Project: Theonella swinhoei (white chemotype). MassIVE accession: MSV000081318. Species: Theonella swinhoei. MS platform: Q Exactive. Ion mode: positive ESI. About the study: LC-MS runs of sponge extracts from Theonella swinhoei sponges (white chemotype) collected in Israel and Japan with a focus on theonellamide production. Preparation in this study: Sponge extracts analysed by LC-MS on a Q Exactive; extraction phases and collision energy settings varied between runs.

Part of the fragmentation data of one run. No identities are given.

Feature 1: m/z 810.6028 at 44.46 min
115.0756 (21.3), 117.0912 (29.9), 149.0233 (88.5), 175.1329 (15.7), 193.9771 (29.2), 211.9876 (23.7), 229.0086 (25.2), 306.1018 (44.7), 307.1024 (17.4), 316.0134 (56.2), 317.0143 (20.1), 323.9819 (30.6), 324.1121 (28.8), 334.0242 (23.7), 341.9925 (100.0), 342.9932 (31.5), 350.0915 (40.1), 436.1074 (27.1)

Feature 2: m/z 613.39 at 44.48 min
105.0338 (100.0), 149.0232 (40.4), 235.0263 (13.9), 238.9637 (24.2), 263.0578 (17.2), 289.0884 (24.6), 307.0986 (49.9), 317.0103 (38.7), 319.0113 (35.2), 321.0063 (11.6), 324.9795 (31.4), 326.9801 (14.3), 341.9919 (20.7), 342.9901 (60.4), 343.9941 (11.7), 344.9898 (27.4), 351.0881 (29.2), 437.1053 (22.3)

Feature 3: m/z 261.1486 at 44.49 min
57.0707 (19.8), 71.0863 (19.3), 101.0601 (18.7), 111.0443 (16.0), 121.0287 (4.8), 129.0548 (12.7), 149.0233 (100.0), 150.0266 (9.0)

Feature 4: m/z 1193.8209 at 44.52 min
149.0234 (100.0), 150.0267 (31.5), 151.0283 (7.5), 167.0339 (10.8), 171.0053 (7.2), 189.0158 (9.4), 301.1407 (32.6), 302.1441 (5.6), 413.2660 (73.5), 414.2693 (18.7)

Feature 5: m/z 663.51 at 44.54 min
199.1693 (92.3), 200.1726 (13.0), 227.2004 (100.0), 228.2038 (16.2)

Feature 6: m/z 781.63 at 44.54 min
167.0338 (26.7), 168.0370 (5.4), 241.1794 (4.1), 301.1411 (9.1), 393.2972 (100.0), 413.2663 (50.5)

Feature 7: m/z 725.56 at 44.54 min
171.1379 (72.9), 172.1412 (10.2), 199.1692 (20.2), 227.2005 (22.7), 228.2040 (4.1), 255.2316 (100.0), 256.2350 (20.3)

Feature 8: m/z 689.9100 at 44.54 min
283.2616 (21.9), 291.2162 (48.9), 298.3100 (100.0), 299.0616 (23.4), 299.3129 (25.7), 307.2625 (39.0), 349.2575 (28.5), 357.0682 (27.9), 359.0276 (37.7), 360.0287 (27.9), 361.0259 (44.8), 362.0258 (21.5), 389.1596 (48.7), 390.1659 (47.4), 462.1891 (82.9), 463.1922 (24.7), 467.2386 (56.8), 687.4917 (92.5)

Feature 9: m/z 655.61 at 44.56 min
147.0652 (100.0), 148.0684 (7.1), 149.0233 (14.7), 157.1222 (12.4), 175.1329 (20.6), 227.2004 (18.6), 233.1748 (13.1), 241.1795 (4.6), 284.2940 (18.2), 285.2986 (4.6), 298.3086 (4.8), 311.2945 (6.6)

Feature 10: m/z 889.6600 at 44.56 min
251.1855 (24.0), 284.2950 (22.8), 291.2166 (56.3), 299.0617 (28.8), 307.2627 (69.7), 349.2592 (25.6), 359.0278 (48.6), 367.2679 (27.9), 413.3768 (27.8), 425.3137 (26.6), 439.3929 (24.5), 471.3840 (56.9), 498.4434 (100.0), 499.3809 (35.5), 499.4568 (37.5), 500.3871 (76.1), 501.3914 (39.4), 795.5501 (22.6)

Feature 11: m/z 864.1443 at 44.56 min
253.9878 (36.2), 270.2790 (51.9), 291.2162 (36.5), 299.0610 (18.1), 307.2630 (32.7), 325.9873 (32.8), 330.0186 (19.2), 341.3051 (32.8), 348.1020 (100.0), 349.1044 (33.2), 359.0275 (21.9), 366.1123 (27.2), 417.1535 (32.3), 424.1341 (33.4), 438.1119 (18.6), 536.2584 (36.1), 550.2371 (32.3), 551.2422 (21.0)

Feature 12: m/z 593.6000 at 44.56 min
149.0234 (10.9), 175.1329 (6.7), 217.9982 (30.5), 236.0088 (6.9), 284.2946 (100.0), 285.0094 (8.9), 285.2979 (21.2), 310.3102 (6.9), 315.1469 (19.3), 322.0238 (7.6), 330.1229 (31.0), 331.1239 (8.0), 333.1580 (10.6), 335.1165 (7.0), 346.0453 (6.7), 348.0038 (5.7), 348.1337 (7.9), 353.1267 (14.0)

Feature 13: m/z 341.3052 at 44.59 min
55.0552 (11.4), 57.0343 (31.1), 57.0708 (100.0), 67.0551 (18.4), 69.0707 (21.0), 71.0863 (99.8), 72.0895 (6.2), 81.0705 (29.0), 83.0862 (21.5), 85.1019 (68.8), 89.0604 (7.8), 95.0861 (45.8), 97.1017 (19.9), 109.1014 (13.8), 111.1170 (9.4), 123.1169 (6.6), 284.2950 (8.3), 341.3061 (11.5)

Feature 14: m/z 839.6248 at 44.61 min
117.0913 (59.1), 129.0547 (17.1), 133.0859 (5.7), 147.0651 (5.9), 149.0233 (100.0), 150.0272 (4.3), 157.1223 (19.0), 167.0338 (12.7), 175.1329 (34.2), 217.9980 (5.6), 227.2002 (6.8), 233.1746 (12.1), 307.2632 (5.4), 359.0269 (4.3), 737.5020 (4.2), 820.6875 (6.0)

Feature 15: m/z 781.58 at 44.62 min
167.0337 (20.4), 168.0370 (4.2), 241.1796 (4.4), 281.1716 (4.5), 301.1403 (11.8), 357.2093 (6.4), 393.2970 (100.0), 413.2656 (45.8)

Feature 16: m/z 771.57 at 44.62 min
175.1329 (9.4), 189.0161 (4.5), 217.9981 (9.6), 218.9946 (7.1), 227.2006 (4.3), 233.1741 (4.7), 301.1405 (29.2), 302.1441 (4.5), 330.1232 (13.0), 331.1204 (11.7), 339.1953 (4.4), 341.3046 (7.2), 357.2079 (12.6), 413.2657 (100.0), 414.2690 (27.5), 427.2386 (4.7)

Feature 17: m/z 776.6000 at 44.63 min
167.0339 (100.0), 241.1796 (23.5), 259.1902 (18.0), 279.1579 (5.8)

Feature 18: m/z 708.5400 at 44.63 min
171.1379 (72.9), 172.1413 (10.0), 175.1328 (7.4), 199.1691 (10.4), 227.2005 (11.9), 255.2316 (100.0), 256.2349 (21.3)

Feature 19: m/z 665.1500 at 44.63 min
199.1692 (92.1), 200.1726 (14.8), 227.2003 (100.0), 228.2037 (18.9), 255.2312 (5.3)

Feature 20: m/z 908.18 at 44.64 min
284.2946 (54.8), 291.2157 (53.6), 299.0614 (62.1), 307.2627 (73.7), 309.2271 (18.8), 323.2578 (20.5), 341.2360 (20.4), 341.3041 (71.8), 342.3090 (21.2), 349.2574 (23.9), 357.2069 (19.6), 359.0277 (44.0), 445.2716 (19.9), 481.8171 (26.5), 498.3946 (100.0), 499.3974 (45.8), 516.4023 (43.8), 517.4080 (32.0)

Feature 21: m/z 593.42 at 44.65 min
175.1329 (6.1), 217.9981 (25.6), 218.9950 (10.2), 236.0089 (5.9), 275.2733 (5.1), 284.2945 (100.0), 285.0093 (7.3), 285.2978 (21.7), 310.3100 (7.2), 315.1480 (7.5), 322.0242 (6.7), 330.1229 (26.1), 331.1219 (12.1), 346.0444 (5.1), 348.0036 (5.3), 348.1340 (7.1), 353.1269 (5.8), 458.1700 (6.0)

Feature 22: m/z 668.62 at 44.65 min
149.0234 (33.2), 149.1325 (37.4), 157.1222 (22.5), 163.1481 (25.6), 175.1330 (61.4), 225.0427 (21.3), 233.1749 (23.9), 275.2730 (72.6), 285.0089 (34.0), 293.2832 (58.4), 298.3100 (64.9), 299.0613 (26.3), 310.3100 (100.0), 341.3046 (59.1), 355.0691 (22.9), 359.0279 (80.9), 360.0285 (28.3), 361.0251 (21.4)

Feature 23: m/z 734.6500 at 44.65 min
267.2679 (20.0), 268.2713 (4.4), 285.2783 (8.7), 341.3046 (100.0), 342.3078 (25.3)

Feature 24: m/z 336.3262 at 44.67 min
55.0551 (26.5), 57.0707 (29.0), 67.0550 (44.0), 69.0706 (81.6), 71.0863 (20.6), 81.0705 (88.4), 83.0861 (75.2), 93.0705 (19.8), 95.0860 (100.0), 97.1017 (61.6), 100.0762 (16.1), 107.0858 (21.3), 109.1015 (62.3), 111.1172 (19.4), 121.1014 (29.7), 123.1170 (32.5), 133.1012 (18.2), 135.1169 (28.0)

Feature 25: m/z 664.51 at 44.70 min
171.1379 (15.7), 199.1693 (91.7), 200.1726 (14.6), 227.2004 (100.0), 228.2039 (17.8), 255.2317 (23.1), 256.2347 (4.9)

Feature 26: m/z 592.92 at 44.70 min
175.1329 (4.4), 217.9982 (24.0), 218.9964 (4.2), 236.0087 (5.5), 275.2732 (5.4), 284.2946 (100.0), 285.0093 (4.3), 285.2980 (17.6), 293.2838 (4.6), 310.3097 (6.7), 322.0244 (7.3), 330.1230 (24.4), 331.1245 (5.8), 346.0449 (5.3), 348.0037 (5.2), 348.1337 (7.4), 426.2545 (5.0), 442.2479 (4.5)

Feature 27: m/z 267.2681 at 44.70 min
55.0551 (20.4), 57.0707 (100.0), 58.0741 (6.1), 67.0550 (38.8), 69.0706 (43.5), 71.0863 (73.5), 81.0705 (53.8), 83.0861 (35.5), 85.1018 (40.9), 89.0602 (11.1), 95.0861 (78.7), 96.0813 (13.6), 96.0893 (6.0), 97.1017 (26.5), 98.9847 (9.8), 109.1015 (32.2), 111.1171 (7.6), 123.1170 (10.2)

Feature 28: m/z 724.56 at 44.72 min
171.1379 (77.1), 172.1412 (8.4), 199.1693 (7.4), 227.2004 (8.2), 255.2317 (100.0), 256.2350 (18.9)

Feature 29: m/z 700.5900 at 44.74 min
149.0233 (100.0), 150.0266 (9.0), 167.0338 (8.8), 175.1329 (5.4), 223.0635 (5.8), 225.0428 (4.4), 285.0093 (14.3), 299.0615 (12.2), 341.3047 (15.3), 342.3080 (4.3), 355.0695 (17.4), 359.0280 (17.9)

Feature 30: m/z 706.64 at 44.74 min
147.0652 (6.7), 171.1379 (71.4), 172.1413 (5.7), 175.1328 (5.8), 199.1691 (7.0), 227.2003 (8.3), 255.2316 (100.0), 256.2349 (13.2)

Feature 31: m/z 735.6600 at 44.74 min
175.1328 (4.7), 267.2679 (22.2), 268.2715 (5.4), 285.2780 (8.9), 341.3046 (100.0), 342.3080 (28.8), 343.3108 (4.2)

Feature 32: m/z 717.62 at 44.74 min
149.0233 (4.8), 175.1329 (5.8), 227.2005 (4.2), 267.2679 (11.2), 285.2784 (11.8), 341.3047 (100.0), 342.3080 (25.5)

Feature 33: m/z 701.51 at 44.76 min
149.0233 (100.0), 150.0266 (10.1), 167.0339 (7.8), 175.1329 (6.2), 223.0635 (6.8), 225.0430 (7.0), 285.0094 (18.4), 299.0615 (15.9), 312.3257 (6.9), 341.3047 (21.8), 342.3081 (6.9), 355.0696 (19.4), 356.0705 (4.7), 359.0279 (20.3), 360.0284 (5.1)

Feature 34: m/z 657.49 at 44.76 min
147.0652 (100.0), 148.0686 (17.2), 149.0233 (9.9), 157.1223 (15.4), 175.1330 (35.5), 227.2002 (25.1), 233.1747 (15.5), 283.2621 (6.0), 284.2945 (48.2), 285.2994 (9.7), 298.3102 (73.4), 299.3130 (14.3), 307.2614 (8.5), 341.3054 (9.4)

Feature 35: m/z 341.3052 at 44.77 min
55.0552 (7.4), 57.0343 (26.0), 57.0707 (100.0), 67.0550 (12.3), 69.0706 (18.6), 71.0863 (88.4), 81.0705 (25.1), 83.0862 (21.5), 85.1018 (59.6), 86.1051 (4.9), 89.0603 (5.9), 95.0860 (40.6), 96.0893 (4.1), 97.1017 (15.4), 109.1016 (17.7), 111.1171 (5.8), 123.1172 (7.7), 341.3044 (12.1)

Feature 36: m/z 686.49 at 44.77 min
149.0234 (7.3), 149.0446 (3.4), 167.0554 (2.3), 175.1329 (5.8), 223.0636 (5.3), 225.0426 (6.1), 233.1748 (2.5), 285.0093 (9.9), 286.0101 (3.5), 287.0074 (2.1), 298.3097 (2.7), 299.0614 (6.8), 355.0695 (6.7), 356.0713 (3.0), 359.0280 (16.4), 360.0287 (6.7), 361.0262 (3.9), 686.4888 (100.0)

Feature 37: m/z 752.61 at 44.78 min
175.1329 (7.6), 341.3045 (10.1), 393.2971 (100.0), 394.3004 (31.7), 395.3028 (4.4), 484.2585 (4.2)

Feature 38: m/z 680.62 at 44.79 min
171.1378 (29.5), 199.1691 (92.5), 200.1725 (12.7), 227.2003 (100.0), 228.2037 (16.3), 255.2315 (41.2), 256.2350 (7.7)

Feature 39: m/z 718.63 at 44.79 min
267.2678 (11.4), 285.2783 (12.2), 341.3045 (100.0), 342.3077 (29.4), 343.3107 (4.5)

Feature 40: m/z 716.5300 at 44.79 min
267.2679 (11.4), 285.2784 (11.7), 341.3046 (100.0), 342.3078 (18.6)

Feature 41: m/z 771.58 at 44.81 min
175.1329 (6.4), 217.9980 (14.2), 301.1406 (27.4), 302.1439 (5.1), 330.1228 (18.8), 331.1220 (6.9), 336.1736 (6.0), 338.1895 (10.7), 339.1961 (9.8), 341.3045 (22.0), 342.3081 (6.4), 357.2081 (30.0), 358.2110 (7.8), 375.2188 (7.4), 413.2661 (100.0), 414.2694 (27.4), 426.2528 (5.2), 442.2484 (6.2)

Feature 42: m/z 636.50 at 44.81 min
175.1329 (5.4), 199.1692 (89.8), 200.1724 (12.4), 227.2004 (100.0), 228.2036 (16.2)

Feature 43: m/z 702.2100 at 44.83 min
149.0233 (100.0), 150.0266 (11.3), 167.0337 (8.1), 175.1329 (8.4), 223.0635 (10.9), 225.0427 (9.0), 285.0093 (28.5), 286.0096 (6.4), 299.0613 (23.8), 300.0621 (5.5), 312.3256 (13.6), 341.3046 (15.8), 342.3081 (7.4), 355.0695 (28.5), 356.0700 (9.5), 357.0680 (4.7), 359.0280 (31.2), 360.0283 (9.8)

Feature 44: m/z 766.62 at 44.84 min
167.0338 (29.9), 217.9982 (5.8), 330.1233 (6.2), 331.1210 (5.9), 341.3045 (4.1), 357.2092 (4.9), 393.2970 (94.8), 394.3006 (100.0), 395.3034 (18.5)

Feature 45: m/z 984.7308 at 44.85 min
149.0235 (37.6), 157.1223 (46.9), 159.1382 (12.5), 175.1330 (100.0), 176.1363 (9.6), 227.2014 (9.8), 233.1745 (40.3), 259.1694 (18.2), 284.2943 (11.9), 299.0609 (10.6), 307.2615 (11.8), 341.3043 (21.9), 416.1472 (38.1), 417.1491 (14.0), 418.1467 (9.4), 429.2322 (17.5), 737.5040 (10.9), 853.5870 (8.0)

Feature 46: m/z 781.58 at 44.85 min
167.0339 (27.0), 168.0373 (5.2), 227.1994 (5.9), 241.1792 (5.0), 259.1896 (4.1), 301.1402 (10.6), 357.2075 (10.7), 393.2969 (100.0), 413.2658 (48.9)

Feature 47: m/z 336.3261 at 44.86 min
55.0551 (25.7), 57.0708 (25.0), 67.0550 (46.7), 69.0706 (79.7), 71.0863 (18.7), 81.0705 (89.5), 83.0862 (78.7), 93.0704 (22.6), 95.0861 (100.0), 97.1017 (61.8), 100.0763 (17.5), 107.0859 (19.7), 109.1015 (59.7), 111.1171 (18.9), 121.1014 (27.5), 123.1171 (33.9), 133.1013 (19.8), 135.1169 (25.0)

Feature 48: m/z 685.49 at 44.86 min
149.0231 (1.3), 149.0444 (1.1), 175.1330 (2.1), 199.1688 (1.4), 223.0636 (2.2), 225.0425 (2.5), 227.2001 (1.5), 228.2041 (1.3), 285.0095 (5.2), 286.0096 (1.1), 299.0615 (2.7), 312.3257 (3.2), 313.3291 (2.2), 355.0692 (3.3), 359.0278 (7.5), 360.0286 (2.6), 361.0256 (1.4), 685.4856 (100.0)

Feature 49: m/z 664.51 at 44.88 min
171.1379 (29.3), 199.1691 (93.2), 200.1724 (13.6), 227.2003 (100.0), 228.2037 (17.8), 255.2315 (41.7), 256.2346 (7.9)

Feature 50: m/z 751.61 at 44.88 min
175.1329 (4.4), 217.9982 (5.3), 281.1721 (4.0), 341.3047 (14.3), 393.2971 (100.0), 394.3004 (28.2), 484.2588 (6.6)

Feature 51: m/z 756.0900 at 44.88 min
217.9983 (26.2), 241.1796 (100.0), 259.1903 (81.3), 285.0421 (28.7), 329.0323 (24.6), 330.1232 (19.8), 341.3048 (23.2), 346.0452 (50.8), 347.0430 (41.5), 441.1583 (23.8), 458.1704 (78.6), 459.1688 (59.2), 461.1689 (20.9), 570.2958 (66.8), 571.2953 (62.0), 573.2944 (23.2), 682.4211 (31.8), 683.4204 (20.6)

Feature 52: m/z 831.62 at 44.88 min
175.1330 (73.9), 176.1361 (8.6), 217.9984 (15.8), 219.1744 (18.1), 227.2003 (16.4), 233.1746 (38.5), 259.9976 (8.4), 284.2944 (31.8), 299.0616 (9.2), 305.1296 (17.7), 307.2632 (16.4), 341.3047 (17.3), 356.2115 (13.7), 357.2085 (13.9), 361.1923 (100.0), 362.1953 (25.1), 417.2550 (25.4), 737.4993 (12.1)

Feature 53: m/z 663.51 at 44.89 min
171.1379 (32.2), 199.1692 (96.0), 200.1726 (12.9), 227.2004 (100.0), 228.2038 (16.0), 255.2316 (43.0), 256.2350 (7.2)

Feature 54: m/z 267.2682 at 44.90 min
55.0551 (18.3), 57.0707 (100.0), 58.0741 (5.1), 67.0550 (41.1), 69.0706 (32.8), 71.0863 (76.3), 72.0894 (4.8), 81.0705 (51.9), 83.0861 (25.8), 85.1017 (37.3), 89.0602 (4.1), 95.0860 (78.6), 96.0813 (5.5), 96.0893 (7.4), 97.1017 (19.5), 109.1015 (29.2), 111.1170 (4.6), 123.1170 (8.9)

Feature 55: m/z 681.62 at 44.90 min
147.0650 (5.1), 171.1378 (29.9), 199.1692 (89.0), 200.1724 (13.0), 227.2003 (100.0), 228.2037 (16.9), 255.2315 (43.1), 256.2347 (8.0), 312.3254 (8.5)

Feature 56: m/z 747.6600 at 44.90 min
175.1328 (32.5), 217.9979 (30.6), 233.1745 (19.4), 241.1793 (51.2), 259.1902 (31.3), 330.1227 (19.3), 341.3047 (100.0), 356.2115 (32.8), 357.2096 (28.4), 431.2488 (22.1), 433.2457 (37.2), 435.2406 (20.1), 443.1945 (36.8), 484.2589 (49.0), 555.3193 (71.2), 556.3237 (22.9), 596.3850 (22.9), 667.4456 (38.2)

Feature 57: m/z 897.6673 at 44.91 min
129.0546 (9.1), 133.0859 (12.8), 149.0232 (14.5), 157.1223 (51.5), 159.1380 (11.3), 175.1329 (100.0), 176.1360 (10.1), 227.2001 (9.0), 233.1744 (40.3), 291.2157 (8.7), 307.2621 (12.5), 311.2929 (7.1), 341.3045 (12.3), 430.2488 (7.0), 505.3336 (6.7), 621.4174 (8.5), 679.4598 (7.6), 795.5452 (9.4)

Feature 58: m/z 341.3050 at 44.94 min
55.0551 (10.1), 57.0343 (30.8), 57.0707 (100.0), 67.0550 (13.5), 69.0706 (19.5), 71.0863 (88.4), 81.0704 (24.5), 83.0861 (20.1), 85.1018 (60.8), 86.1050 (6.7), 89.0604 (7.3), 95.0861 (39.5), 97.1016 (15.2), 103.0758 (6.7), 109.1015 (19.3), 111.1171 (8.5), 123.1174 (7.1), 341.3049 (12.3)

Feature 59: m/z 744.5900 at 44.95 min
175.1333 (21.6), 238.0243 (39.1), 241.1797 (27.1), 259.1905 (19.2), 338.1976 (19.7), 339.1985 (14.5), 341.3046 (99.8), 342.3076 (22.9), 356.2116 (52.7), 357.2095 (47.4), 374.2225 (15.9), 375.2209 (15.7), 430.2482 (100.0), 431.2480 (60.9), 432.2494 (13.7), 433.2459 (29.9), 486.2736 (15.6), 543.3209 (13.5)

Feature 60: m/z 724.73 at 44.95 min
157.1224 (7.6), 167.0340 (7.5), 171.1380 (74.0), 172.1412 (7.6), 175.1330 (20.1), 199.1692 (18.5), 227.2005 (24.3), 233.1746 (10.9), 255.2317 (100.0), 256.2350 (18.2)

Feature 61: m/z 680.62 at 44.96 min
147.0652 (22.7), 171.1379 (42.4), 172.1411 (5.0), 199.1693 (88.1), 200.1728 (12.0), 227.2005 (100.0), 228.2042 (17.2), 255.2318 (54.6), 256.2346 (8.7), 312.3258 (15.4)

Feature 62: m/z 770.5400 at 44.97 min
167.0339 (9.8), 217.9982 (12.6), 218.9950 (11.4), 227.2005 (9.6), 254.0964 (7.3), 301.1406 (26.9), 330.1226 (16.8), 331.1201 (14.1), 336.1730 (9.9), 338.1897 (24.9), 339.1965 (19.7), 341.3046 (40.6), 342.3081 (9.3), 357.2080 (48.7), 358.2112 (12.2), 375.2194 (15.9), 413.2666 (100.0), 414.2699 (21.0)

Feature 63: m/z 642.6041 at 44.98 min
57.0343 (4.7), 59.0500 (29.9), 87.0446 (4.4), 117.0913 (4.1), 284.2945 (100.0), 285.2978 (21.3)

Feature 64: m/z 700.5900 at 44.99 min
149.0234 (100.0), 150.0264 (8.7), 167.0339 (8.8), 175.1329 (4.0), 223.0635 (4.4), 225.0428 (4.1), 285.0095 (11.8), 299.0614 (10.7), 312.3258 (9.2), 341.3047 (34.1), 342.3080 (9.9), 355.0696 (13.8), 359.0280 (14.9)

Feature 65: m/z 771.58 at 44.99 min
175.1330 (16.5), 217.9978 (15.1), 233.1747 (7.8), 240.0802 (6.2), 301.1405 (30.5), 330.1230 (18.8), 336.1734 (8.7), 338.1898 (17.8), 339.1956 (13.7), 341.3046 (29.2), 342.3080 (10.4), 357.2080 (40.5), 358.2118 (9.4), 375.2180 (11.4), 413.2661 (100.0), 414.2696 (29.3), 442.2491 (6.5), 447.1483 (8.0)

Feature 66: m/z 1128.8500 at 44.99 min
240.0805 (9.6), 254.0960 (9.6), 268.1114 (9.0), 336.1719 (16.2), 337.1768 (6.7), 338.1896 (70.0), 339.1953 (32.8), 340.2017 (7.2), 341.3044 (100.0), 342.3076 (23.1), 357.2080 (71.2), 358.2109 (14.4), 370.1798 (7.2), 375.2186 (16.2), 386.2469 (6.9), 413.2304 (14.2), 430.2367 (16.0), 431.2428 (9.0)

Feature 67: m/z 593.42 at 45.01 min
157.1223 (15.6), 175.1329 (37.9), 217.9983 (90.0), 218.9960 (13.7), 233.1745 (13.0), 236.0094 (20.8), 284.2943 (40.8), 285.0093 (30.0), 299.0611 (14.8), 322.0240 (22.8), 330.1228 (100.0), 331.1241 (22.0), 346.0448 (21.5), 348.0039 (18.8), 348.1335 (27.6), 426.2534 (19.2), 442.2486 (15.9), 458.1706 (19.7)

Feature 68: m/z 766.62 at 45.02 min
167.0339 (49.2), 217.9979 (5.8), 218.9945 (7.4), 227.1999 (5.8), 281.1717 (5.1), 323.0213 (4.1), 330.1225 (7.2), 331.1199 (15.2), 341.3063 (9.8), 348.9991 (4.3), 357.2084 (7.0), 393.2972 (97.9), 394.3008 (100.0), 395.3049 (19.7), 442.2461 (4.8), 443.2441 (4.1)

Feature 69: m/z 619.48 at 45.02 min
199.1692 (89.4), 200.1725 (12.7), 227.2004 (100.0), 228.2038 (16.4)

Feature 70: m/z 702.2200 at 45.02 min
149.0233 (100.0), 150.0266 (11.2), 167.0338 (7.6), 175.1329 (6.0), 223.0635 (8.7), 225.0427 (7.2), 285.0093 (21.4), 286.0097 (4.0), 299.0614 (18.7), 300.0621 (5.1), 312.3256 (13.3), 341.3047 (15.6), 342.3078 (6.8), 355.0695 (22.5), 356.0702 (7.6), 359.0280 (24.5), 360.0282 (7.1), 361.0259 (4.2)

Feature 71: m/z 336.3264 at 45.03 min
55.0551 (26.9), 57.0707 (28.1), 67.0550 (44.0), 69.0706 (80.4), 71.0862 (18.9), 81.0705 (85.4), 83.0861 (72.4), 93.0704 (22.7), 95.0861 (100.0), 97.1017 (55.2), 100.0762 (24.0), 107.0859 (21.7), 109.1015 (62.5), 111.1171 (22.5), 121.1015 (30.8), 123.1171 (32.1), 133.1013 (18.5), 135.1169 (26.5)

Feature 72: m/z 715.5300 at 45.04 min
267.2680 (12.1), 285.2785 (11.3), 341.3047 (100.0)

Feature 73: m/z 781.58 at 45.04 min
167.0339 (16.8), 168.0372 (4.5), 227.2005 (9.6), 281.1715 (4.0), 301.1407 (11.2), 357.2074 (6.7), 393.2971 (100.0), 413.2658 (41.7)

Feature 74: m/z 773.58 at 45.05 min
175.1331 (14.5), 189.0162 (5.6), 217.9982 (5.9), 233.1742 (7.0), 301.1409 (27.4), 302.1442 (6.5), 330.1229 (7.7), 338.1890 (4.3), 339.1953 (5.1), 341.3041 (8.7), 342.3078 (7.0), 357.2086 (12.8), 358.2115 (6.0), 413.2663 (100.0), 414.2695 (37.5), 415.2726 (5.3)
